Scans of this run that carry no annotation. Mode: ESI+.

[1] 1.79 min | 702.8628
m/z 90.9770,7.4 / 158.9640,13.9 / 226.9513,100.0 / 294.9383,5.8 / 362.9260,17.7 / 430.9132,4.7.

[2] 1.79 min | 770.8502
m/z 90.9770,6.9 / 158.9641,12.6 / 226.9513,100.0 / 294.9390,6.1 / 362.9259,24.7 / 430.9136,10.4.

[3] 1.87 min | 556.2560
m/z 118.0864,17.1 / 439.1766,48.8 / 556.2558,100.0.

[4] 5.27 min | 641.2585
m/z 189.0520,17.5 / 336.8059,5.8 / 336.8423,12.6 / 444.1748,28.6 / 641.2549,100.0.

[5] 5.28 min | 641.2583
m/z 189.0521,10.8 / 269.7264,4.7 / 431.1429,5.3 / 444.1748,26.6 / 641.2542,100.0.

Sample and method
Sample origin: Lespedeza hirta
MS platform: Orbitrap Fusion
Study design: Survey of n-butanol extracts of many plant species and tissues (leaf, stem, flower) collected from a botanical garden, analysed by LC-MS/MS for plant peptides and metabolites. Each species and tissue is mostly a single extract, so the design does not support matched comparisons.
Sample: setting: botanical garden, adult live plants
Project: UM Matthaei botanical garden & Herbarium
